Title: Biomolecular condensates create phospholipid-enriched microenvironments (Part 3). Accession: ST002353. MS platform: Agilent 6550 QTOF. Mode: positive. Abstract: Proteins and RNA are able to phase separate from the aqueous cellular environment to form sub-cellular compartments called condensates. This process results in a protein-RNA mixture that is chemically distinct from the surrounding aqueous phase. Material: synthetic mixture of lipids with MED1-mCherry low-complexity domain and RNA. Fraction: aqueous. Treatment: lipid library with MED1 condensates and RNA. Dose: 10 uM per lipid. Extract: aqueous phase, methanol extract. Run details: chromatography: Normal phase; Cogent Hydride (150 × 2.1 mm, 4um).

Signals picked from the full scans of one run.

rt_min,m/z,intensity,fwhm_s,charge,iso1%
3.05,349.096,5.3e4,19,-,-
3.06,121.051,1.3e5,16,-,-
3.06,278.205,1.0e5,28,-,-
3.16,235.103,2.1e5,28,-,-
3.18,277.194,5.7e5,148,-,-
3.31,245.122,7.5e4,11,-,-
3.33,239.158,8.0e5,12,1,11
3.33,256.184,2.2e5,12,1,16
3.33,261.140,5.5e4,15,-,-
3.36,131.091,6.5e4,28,-,-
3.38,294.214,1.4e5,6,-,-
3.39,160.070,1.4e5,31,-,-
3.43,237.113,2.2e5,359,1,16
3.43,250.131,6.8e4,11,-,-
3.59,358.245,5.1e4,21,-,-
3.66,160.061,1.5e5,264,-,-
3.66,187.072,1.5e5,269,-,-
3.76,131.082,7.6e4,208,-,-
3.82,227.176,1.8e5,21,1,15
3.84,305.158,5.1e4,19,-,-
3.86,300.203,9.1e5,19,1,14
3.87,283.176,5.3e5,19,1,14
3.96,189.087,3.3e5,259,-,-
4.32,208.118,7.6e4,15,-,-
4.40,293.101,1.7e7,296,1,13
4.40,159.077,1.1e5,191,-,-
4.57,344.229,1.0e6,20,1,15
4.58,327.202,1.7e5,22,1,19
4.70,196.064,9.9e4,17,-,-
4.85,247.093,5.9e4,251,-,-
4.92,265.140,7.9e4,18,-,-
4.98,278.195,1.0e5,119,-,-
5.01,294.209,1.4e5,15,-,-
5.33,294.209,1.2e5,8,-,-
5.35,388.255,5.6e5,18,1,19
5.50,294.209,1.3e5,8,-,-
5.54,360.150,6.2e4,18,-,-
5.64,292.114,8.0e4,76,-,-
5.79,571.430,6.2e4,16,2,64
5.96,432.281,3.8e5,15,1,20
5.97,294.209,1.2e5,4,-,-
6.17,593.444,9.2e4,14,2,63
6.19,294.209,1.3e5,8,-,-
6.26,321.130,1.9e5,14,1,14
6.39,139.050,6.0e4,18,-,-
6.49,476.307,2.9e5,12,1,23
6.52,615.457,1.2e5,13,2,67
6.65,453.344,1.5e5,11,1,26
6.65,601.441,5.0e4,13,2,69
6.70,272.259,6.2e4,14,-,-
6.83,637.470,1.2e5,13,2,69
6.87,764.136,8.7e4,21,1,32
6.90,143.082,7.0e4,258,-,-
6.97,520.333,1.9e5,12,1,24
7.15,921.244,1.1e5,17,1,34
7.17,659.483,1.0e5,13,2,79
7.18,317.057,7.2e4,17,-,-
7.21,134.081,2.0e5,13,-,-
7.41,564.360,1.5e5,12,1,28
7.43,681.496,1.1e5,12,2,75
7.55,371.076,9.2e4,322,-,-
7.55,667.480,5.0e4,11,2,74
7.56,235.093,3.8e5,35,1,10
7.63,294.178,1.7e5,116,-,-
7.68,703.509,9.0e4,11,2,83
7.83,608.386,1.1e5,13,1,31
7.86,194.103,4.6e6,10,1,7
7.94,725.522,6.4e4,13,2,83
8.06,557.098,2.0e5,33,1,23
8.06,371.327,1.7e5,10,1,22
8.11,559.095,5.5e4,33,-,-
8.12,176.056,2.2e5,17,1,7
8.12,190.072,1.2e5,18,1,10
8.16,132.102,7.2e4,9,-,-
8.24,652.412,7.8e4,13,1,31
8.26,343.296,3.5e5,10,1,20
8.26,316.084,1.8e5,62,-,-
8.32,315.081,1.6e6,60,-,-
8.32,343.112,1.2e5,15,1,15
8.34,333.168,5.1e4,21,1,22
8.47,734.571,3.0e5,13,1,44
8.47,274.104,5.2e4,25,-,-
8.51,208.119,9.4e4,11,-,-
8.54,178.071,1.0e5,19,1,8
8.55,180.087,9.6e5,13,1,7
8.55,223.206,6.9e4,182,-,-
8.57,294.205,1.9e5,129,-,-
8.62,696.438,5.6e4,14,1,34
8.64,225.149,3.1e5,119,1,15
8.64,325.202,2.5e5,123,1,22
8.64,251.237,9.4e4,130,-,-
8.64,118.086,8.1e4,12,1,8
8.65,219.138,5.5e4,77,-,-
8.75,264.083,5.5e5,14,1,10
8.75,234.085,6.9e4,14,-,-
8.77,286.065,5.8e4,15,1,11
8.79,306.130,7.3e4,35,-,-
8.79,658.280,6.6e4,10,1,43
8.80,622.446,1.6e6,11,1,33
8.80,366.113,1.2e6,9,1,19
8.80,349.086,6.7e5,10,1,19
8.80,700.422,1.4e5,11,1,41
8.80,676.292,1.3e5,9,1,36
8.80,629.188,1.2e5,8,1,31
8.80,114.001,7.7e4,10,1,6
8.80,208.043,5.1e4,10,1,12
8.80,690.306,5.1e4,9,1,40
8.90,134.045,2.6e5,13,1,5
8.90,88.039,7.1e4,13,-,-
8.94,205.082,5.1e4,15,-,-
8.98,221.118,8.8e4,264,-,-
9.00,311.187,3.6e5,85,1,18
9.00,355.011,1.4e5,9,1,12
9.00,220.093,5.7e4,21,-,-
9.00,359.007,5.0e4,9,1,13
9.04,132.065,8.7e4,31,1,9
9.04,231.061,7.9e4,9,1,10
9.15,321.130,2.7e6,72,1,13
9.15,349.018,5.6e5,12,1,15
9.15,697.028,5.9e4,10,1,39
9.23,210.135,9.1e4,12,1,17
9.25,351.228,5.5e5,80,1,21
9.25,59.060,4.6e5,70,1,3
9.25,369.241,1.7e5,48,-,-
9.25,335.233,8.3e4,68,-,-
9.27,383.254,2.1e5,54,1,25
9.28,368.255,1.6e5,53,-,-
9.28,164.092,1.1e5,8,1,9
9.30,343.111,1.2e5,25,1,15
9.30,519.488,7.1e4,11,1,36
9.35,290.269,1.4e5,10,1,23
9.37,291.129,5.4e4,14,-,-
9.41,329.096,1.5e6,24,1,11
9.41,510.320,9.1e5,10,1,26
9.46,203.103,1.7e5,23,-,-
9.48,307.116,2.0e7,22,1,16
9.48,385.091,1.4e5,16,1,18
9.48,174.076,1.1e5,18,-,-
9.48,201.087,9.0e4,23,-,-
9.48,261.108,8.7e4,18,-,-
9.55,365.167,7.1e5,51,1,15
9.58,263.088,4.5e5,13,1,12
9.60,249.108,5.6e5,15,1,12
9.60,326.378,1.1e5,11,1,24
9.61,205.082,7.7e4,21,-,-
9.68,315.080,1.3e5,8,1,12
9.70,293.099,1.0e6,8,1,12
9.70,127.050,8.4e4,10,-,-
9.71,352.232,8.3e4,43,-,-
9.73,203.067,5.4e4,9,-,-
9.76,332.331,1.3e5,11,1,26
9.80,314.096,3.6e5,17,-,-
9.85,292.115,9.4e6,10,1,12
9.85,350.167,1.9e5,11,1,20
9.86,395.400,6.7e4,12,1,31
9.88,430.389,5.4e4,11,1,30
9.88,258.279,5.3e4,12,1,18
9.89,217.082,6.4e5,10,1,10
9.89,304.300,1.3e5,10,1,26
9.89,189.087,7.2e4,11,-,-
9.91,636.143,7.1e4,8,-,-
9.95,368.425,1.3e5,11,1,29
9.95,345.037,6.0e4,8,-,-
9.96,316.321,1.1e5,10,1,20
9.98,219.174,8.7e4,12,1,24
9.99,309.094,1.5e5,11,1,12
9.99,400.379,1.0e5,11,1,23
9.99,367.147,5.3e4,10,-,-
10.01,230.248,1.6e5,12,1,15
10.03,383.254,1.9e5,42,-,-
10.03,368.255,1.6e5,43,-,-
10.04,59.059,4.0e5,43,-,-
10.04,351.228,3.8e5,43,-,-
10.06,369.241,1.8e5,41,1,24
10.08,288.290,3.3e5,10,1,18
10.08,367.094,8.3e4,18,-,-
10.11,279.208,1.3e6,11,1,16
10.11,372.347,9.4e4,10,1,27
10.14,155.082,3.7e5,10,1,8
10.14,274.274,6.2e4,11,1,20
10.18,496.341,2.8e5,9,1,26
10.23,295.203,1.4e5,12,1,18
10.28,284.332,9.0e4,9,1,20
10.32,607.159,4.3e5,8,1,34
10.32,122.096,9.2e4,56,-,-
10.34,277.192,4.0e6,13,1,16
10.34,125.071,1.2e5,10,-,-
10.39,130.159,7.1e5,11,1,10
10.42,234.109,6.1e4,10,-,-
10.44,199.119,8.8e4,11,-,-
10.46,335.233,1.8e5,30,1,21
10.47,118.086,1.1e5,11,-,-
10.47,138.091,7.5e4,7,-,-
10.51,235.180,1.7e5,7,1,17
10.52,185.092,5.3e4,5,-,-
10.54,299.106,9.5e4,8,-,-
10.56,210.134,3.4e6,6,1,8
10.57,338.292,1.2e5,9,1,20
10.57,187.108,6.6e4,5,-,-
10.57,268.238,5.9e4,10,-,-
